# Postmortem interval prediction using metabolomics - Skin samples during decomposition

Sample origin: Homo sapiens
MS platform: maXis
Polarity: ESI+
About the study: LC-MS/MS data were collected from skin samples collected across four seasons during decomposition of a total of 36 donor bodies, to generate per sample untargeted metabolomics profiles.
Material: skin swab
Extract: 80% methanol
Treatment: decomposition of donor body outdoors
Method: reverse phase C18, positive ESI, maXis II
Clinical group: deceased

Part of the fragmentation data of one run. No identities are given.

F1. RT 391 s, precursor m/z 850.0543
226.913	14
227.920	13
237.937	15
237.960	14
245.940	14
339.946	12
359.944	13
411.940	15
511.316	15
537.793	14
563.960	14
655.877	13
655.968	12
676.006	20
676.999	22
807.991	100
809.034	28
847.502	12

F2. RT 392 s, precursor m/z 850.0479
226.945	17
235.044	16
248.887	22
296.147	19
411.939	20
446.994	16
523.993	13
534.977	13
563.968	32
581.941	14
655.966	25
673.359	21
675.963	31
676.019	17
695.987	14
807.998	100
809.007	35
850.046	42

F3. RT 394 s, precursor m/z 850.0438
154.022	10
236.960	12
238.947	9
245.936	12
256.963	9
384.210	9
431.889	10
496.321	10
594.816	9
627.966	8
655.997	10
675.973	15
807.891	17
807.992	100
808.920	8
809.010	12
846.461	10
850.035	34

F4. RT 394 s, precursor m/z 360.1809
105.027	48
116.974	10
122.106	18
163.030	13
163.074	100
165.117	20
185.079	5
253.259	9
259.132	12
287.174	8
295.177	11
299.259	7
308.260	11

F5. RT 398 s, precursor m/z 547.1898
111.084	9
200.107	13
227.133	8
231.105	10
233.078	21
253.082	10
259.946	9
284.138	7
293.221	11
337.099	100
338.022	10
338.079	16
483.003	11
509.228	7
514.353	7
523.973	9
545.302	13
545.349	36

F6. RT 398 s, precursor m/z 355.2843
101.042	34
105.038	39
145.179	67
165.162	56
173.132	44
177.088	90
215.131	30
233.085	52
275.144	67
282.248	43
287.278	42
299.219	48
314.283	55
331.219	60
331.309	100
332.297	44
349.200	39
353.206	70

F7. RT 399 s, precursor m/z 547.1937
189.171	7
199.125	8
215.115	11
232.087	8
233.066	10
247.912	13
261.102	7
265.256	8
278.895	9
301.166	7
337.101	100
338.101	28
350.159	5
356.132	10
358.072	6
365.137	17
545.285	8
545.373	31

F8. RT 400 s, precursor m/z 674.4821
105.035	4
153.086	8
271.022	5
299.155	5
305.152	4
313.276	4
337.115	11
341.106	4
349.213	5
365.144	8
393.293	5
473.757	7
503.251	5
547.311	5
576.289	4
635.318	5
671.451	6
674.476	100

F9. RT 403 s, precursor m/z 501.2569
215.033	3
399.186	3
428.163	3
445.200	5
498.374	100
499.376	49
501.257	49

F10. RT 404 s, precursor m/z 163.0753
105.035	23
163.078	100

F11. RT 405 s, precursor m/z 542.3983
89.059	11
111.078	13
179.179	10
183.135	8
213.107	9
226.914	9
227.116	12
255.235	23
283.261	10
285.044	8
293.162	8
339.132	9
353.274	12
375.147	9
399.118	12
503.449	9
522.300	9
542.396	100

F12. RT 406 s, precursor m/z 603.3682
193.166	3
228.200	3
321.210	3
337.119	3
339.184	4
344.158	3
365.141	4
442.216	4
445.216	5
473.277	3
484.058	3
524.407	3
557.318	3
557.347	3
558.276	2
586.465	2
601.399	3
603.368	100

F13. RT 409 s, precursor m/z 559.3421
121.077	73
161.121	30
187.094	37
321.952	48
337.041	48
337.093	36
340.186	64
340.296	56
407.058	47
441.272	31
471.346	100
500.077	51
503.197	33
524.397	61
538.929	38
557.155	55
557.227	38
557.340	95

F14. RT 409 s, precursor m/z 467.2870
109.104	6
129.058	6
131.035	8
191.170	7
211.176	8
211.194	7
212.212	5
227.181	4
227.201	11
227.222	10
229.070	9
233.063	6
245.098	6
255.170	6
255.232	100
256.236	5
257.226	6
465.295	6

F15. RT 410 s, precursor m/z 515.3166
158.960	3
258.167	4
267.093	4
273.989	2
286.245	3
291.172	3
315.144	2
329.268	2
329.296	4
426.254	3
435.355	4
435.381	5
436.356	3
496.387	3
497.267	3
513.281	3
513.348	3
515.316	100

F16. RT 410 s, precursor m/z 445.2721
123.122	19
133.093	20
205.025	20
207.061	17
211.197	16
221.134	18
232.101	13
239.083	15
240.119	18
255.215	28
315.098	12
371.149	19
389.159	15
429.294	14
443.232	13
443.285	37
443.326	37
445.279	100

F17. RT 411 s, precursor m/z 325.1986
98.981	15
133.098	15
184.207	28
186.203	24
186.229	13
212.998	18
246.139	20
254.006	9
265.257	22
267.155	14
269.119	24
286.095	12
307.277	12
323.127	9
325.194	100

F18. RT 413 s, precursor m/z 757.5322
89.060	4
133.087	7
177.109	7
184.059	4
221.143	3
255.229	100
256.129	4
256.205	4
256.237	20
265.167	3
371.226	4
445.186	4
445.230	5
691.373	4
754.422	4

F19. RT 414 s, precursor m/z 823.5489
189.096	20
199.170	31
239.095	21
337.104	52
348.981	19
419.123	22
443.901	25
498.243	26
561.271	19
643.248	22
686.334	22
735.319	20
735.486	29
736.424	21
736.484	25
808.422	24
821.979	34
823.548	100

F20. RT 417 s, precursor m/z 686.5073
99.049	18
227.198	42
255.230	100
256.236	30
283.184	16
365.119	20
365.144	16
370.280	21
373.063	17
389.295	15
410.161	27
416.072	18
419.150	19
437.168	15
620.381	18
626.450	22
669.488	21
686.503	56

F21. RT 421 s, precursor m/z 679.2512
337.053	5
337.106	48
338.065	4
338.108	11
365.134	100
366.139	15
367.142	4

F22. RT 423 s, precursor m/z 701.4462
173.077	3
199.133	3
201.130	3
228.125	3
257.101	4
309.221	4
329.173	3
343.151	3
359.195	3
365.094	3
373.067	3
377.189	3
389.237	3
390.235	3
397.329	3
547.298	5
699.929	3
701.443	100

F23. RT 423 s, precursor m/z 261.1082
225.144	7
254.098	7
261.111	100

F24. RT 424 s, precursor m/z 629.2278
175.007	30
261.082	20
261.113	100
262.110	17
281.155	32
287.078	17
294.207	21
331.181	42
331.209	22
337.076	21
337.111	35
339.061	17
369.073	21
409.124	44
458.311	25
507.214	24
600.008	19
627.419	24

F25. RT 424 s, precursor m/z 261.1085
125.104	100
133.007	74
174.187	33

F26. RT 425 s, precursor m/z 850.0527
193.117	10
215.949	10
248.921	12
255.135	10
277.963	11
328.964	12
330.172	13
337.095	13
360.953	10
366.092	9
371.031	10
543.903	12
583.957	14
807.662	10
807.852	11
808.009	100
808.997	48
848.493	11

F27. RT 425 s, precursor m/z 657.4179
105.068	7
113.070	6
227.196	6
265.146	6
337.103	9
341.124	7
365.019	5
391.121	6
409.127	4
413.239	4
422.179	5
432.212	5
511.291	6
519.238	5
561.077	6
629.404	4
645.069	5
657.413	100

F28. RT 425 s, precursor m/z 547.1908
181.127	7
205.154	6
221.142	5
230.149	9
233.009	6
233.075	17
303.024	8
335.182	12
337.023	5
337.102	100
338.100	10
339.093	8
353.301	6
365.198	5
378.245	7
508.264	7
523.296	6
545.343	5

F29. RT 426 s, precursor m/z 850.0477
154.999	13
175.989	31
257.934	14
273.187	12
311.215	12
316.127	12
431.930	13
520.237	14
524.943	12
543.937	11
655.977	13
731.354	12
807.893	20
808.005	100
808.997	27
812.227	13
847.532	13
850.041	68

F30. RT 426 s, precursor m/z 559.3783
144.100	17
162.127	17
209.119	23
227.122	19
229.144	16
233.065	23
253.062	20
265.255	16
286.254	14
289.132	19
317.174	15
337.099	15
383.242	24
520.042	15
544.449	13
556.403	15
557.309	23
559.377	100

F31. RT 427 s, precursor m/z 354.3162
95.015	16
98.984	63
113.079	17
113.953	19
116.994	18
151.068	22
181.081	16
195.084	29
195.100	27
209.077	18
211.091	15
225.074	16
295.152	15
314.294	17
331.260	49
331.297	37
349.303	25
354.315	100

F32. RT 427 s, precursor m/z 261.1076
95.094	3
245.221	12
261.108	100

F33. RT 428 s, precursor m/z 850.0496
136.065	14
171.112	15
228.202	13
231.922	12
247.919	15
275.209	14
339.929	21
395.204	13
447.283	14
497.271	17
498.266	22
675.942	12
675.973	29
676.020	15
807.872	24
808.003	100
809.017	62
847.538	21

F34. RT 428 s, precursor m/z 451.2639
98.984	8
163.140	6
240.075	6
254.245	4
255.230	4
282.262	3
289.185	6
390.240	5
394.950	2
395.176	10
395.215	4
395.289	2
399.318	4
448.993	5
449.027	6
449.198	5
449.246	6
451.260	100

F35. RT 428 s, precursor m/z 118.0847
118.054	14
118.088	100

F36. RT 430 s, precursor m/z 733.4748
98.986	64
171.111	89
175.152	79
201.126	64
226.209	100
227.198	61
255.212	68
293.168	60
326.227	69
327.272	68
337.101	78
381.236	71
404.209	72
404.937	62
483.203	60
548.350	72
714.536	72
717.427	89

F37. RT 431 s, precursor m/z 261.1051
177.151	100
258.928	75

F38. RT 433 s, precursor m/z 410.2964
98.984	100
172.981	9
211.078	8
211.117	12
225.081	12
226.172	3
232.940	10
239.130	7
240.035	6
240.151	8
313.283	9
323.172	11
351.232	10
351.272	28
353.256	7
358.177	8
388.227	7
393.324	7

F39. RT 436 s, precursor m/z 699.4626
98.985	55
193.108	15
223.042	13
229.212	15
240.140	18
286.812	15
304.257	14
310.296	19
331.274	15
343.213	16
351.264	100
352.269	77
395.204	22
425.233	15
660.423	14
680.552	14
681.488	14
699.458	53

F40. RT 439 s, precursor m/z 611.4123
147.113	51
171.139	48
241.148	53
261.108	85
262.101	49
267.159	65
310.293	100
327.148	49
339.111	55
352.276	58
365.141	65
368.274	59
495.180	66
535.667	48
547.132	53
581.718	51
593.219	66
593.493	59

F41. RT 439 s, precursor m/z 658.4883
132.992	12
135.122	13
223.083	18
227.192	16
232.151	22
305.141	15
311.271	12
318.239	12
328.175	11
337.115	14
348.168	15
387.268	12
411.247	13
511.183	13
557.363	12
642.423	11
656.450	19
658.489	100

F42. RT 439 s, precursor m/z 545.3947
134.091	7
135.046	7
227.132	6
233.086	16
283.247	8
284.143	8
285.241	9
291.145	8
307.264	33
329.247	10
337.087	35
338.121	14
395.337	8
427.263	8
524.292	8
524.401	11
543.265	8
545.398	100

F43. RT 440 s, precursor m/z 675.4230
100.082	5
155.114	5
199.091	4
315.115	5
321.120	5
321.249	5
337.062	8
337.099	57
339.206	6
365.051	5
365.135	85
366.144	4
385.344	5
395.216	6
396.118	4
396.236	4
673.418	7
675.428	100

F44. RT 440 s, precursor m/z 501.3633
97.098	43
189.084	63
221.111	56
227.124	77
245.139	45
273.086	74
283.259	69
309.269	53
311.229	45
311.256	100
330.288	54
349.196	42
431.105	34
443.269	38
481.360	37
482.374	48
498.247	71
499.361	61

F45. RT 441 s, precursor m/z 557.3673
205.092	39
219.058	58
254.251	80
261.201	65
303.108	100
331.162	30
335.221	56
337.103	77
339.113	28
365.219	52
419.341	61
456.241	17
523.311	41
554.352	70
555.396	54

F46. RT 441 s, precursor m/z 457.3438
99.047	100
265.039	98
283.261	86
307.265	69
339.222	90
365.099	80
389.106	69
395.230	90
432.115	96

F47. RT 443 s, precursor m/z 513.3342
85.967	3
118.991	4
181.089	2
211.087	3
218.936	3
230.117	3
230.148	2
256.247	3
283.257	5
293.043	2
295.214	2
339.287	2
370.234	2
410.206	3
428.336	2
495.287	2
511.337	2
513.337	100

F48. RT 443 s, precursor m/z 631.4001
139.046	19
170.106	23
228.093	22
240.086	19
263.997	20
337.099	40
338.112	22
349.244	24
351.236	20
351.263	20
366.144	23
371.106	19
375.041	23
455.273	16
508.344	17
570.365	16
629.441	19
631.409	100

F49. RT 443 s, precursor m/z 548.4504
99.085	15
269.150	16
294.189	9
295.154	9
310.310	56
314.168	14
323.165	11
336.999	10
337.101	100
338.053	9
338.112	19
339.202	12
365.135	14
420.235	14
442.163	10
481.321	10
482.367	11
548.457	55

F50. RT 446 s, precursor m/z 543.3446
117.067	3
122.059	2
142.928	2
189.994	3
233.062	2
233.087	4
243.091	3
255.224	2
303.202	2
313.265	2
337.109	3
338.107	2
438.995	2
482.252	2
489.315	2
506.393	2
540.402	2
543.351	100

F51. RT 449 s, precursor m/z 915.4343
199.165	6
259.036	5
315.093	15
427.183	4
471.157	4
527.233	6
545.250	5
601.195	8
601.313	100
602.181	4
602.318	30
603.312	9

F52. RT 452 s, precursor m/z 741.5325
116.069	23
157.166	21
162.081	24
177.114	23
207.101	23
221.142	23
250.228	19
283.181	17
283.264	100
285.249	18
345.301	21
425.203	29
675.397	18
675.467	76
676.447	21
676.501	21
738.497	19
739.446	18

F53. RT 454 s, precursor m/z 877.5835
163.075	2
215.105	3
227.099	3
227.195	3
247.183	3
307.205	4
311.251	3
395.227	2
491.246	2
503.289	3
531.439	3
551.299	2
596.340	3
671.461	2
873.546	3
875.585	5
875.915	2
877.588	100

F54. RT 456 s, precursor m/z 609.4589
133.086	11
177.101	6
209.061	6
233.072	5
264.038	7
283.177	5
283.262	100
284.212	5
284.248	9
284.266	9
337.088	6
338.118	6
529.399	6
590.543	6
606.402	5
606.934	6
607.338	5
609.464	11

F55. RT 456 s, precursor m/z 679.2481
227.133	4
337.022	5
337.104	56
338.104	8
365.135	100
366.139	21
675.455	7
676.375	5
676.462	16
677.475	4

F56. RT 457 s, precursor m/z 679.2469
227.127	3
309.213	3
309.266	4
337.104	54
338.107	12
365.135	100
366.135	29
367.128	5
367.154	5
399.231	4
420.319	3
675.467	8
676.382	6
676.466	8
677.409	3
677.474	5

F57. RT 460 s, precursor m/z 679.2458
177.104	3
309.279	52
310.256	3
310.288	7
337.040	5
337.106	56
338.065	4
338.106	10
365.136	100
366.091	5
366.139	22
675.448	3

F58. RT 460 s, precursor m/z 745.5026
141.123	69
175.138	47
181.073	40
283.242	62
283.274	45
299.145	47
309.276	73
360.096	68
365.121	51
427.287	47
432.184	49
446.228	48
481.274	44
489.243	51
532.227	41
558.330	55
706.530	63
743.419	100

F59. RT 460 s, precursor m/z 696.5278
135.092	7
171.140	8
189.164	7
227.194	7
263.076	8
283.108	8
309.274	100
310.281	30
337.115	8
349.215	8
410.132	9
478.057	7
521.160	7
645.378	7
679.404	10
679.491	15
693.464	7
696.522	38

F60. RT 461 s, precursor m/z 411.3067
98.969	4
113.063	3
218.204	3
294.256	2
351.238	4
393.336	3
396.352	1
409.058	3
409.219	2
411.305	100
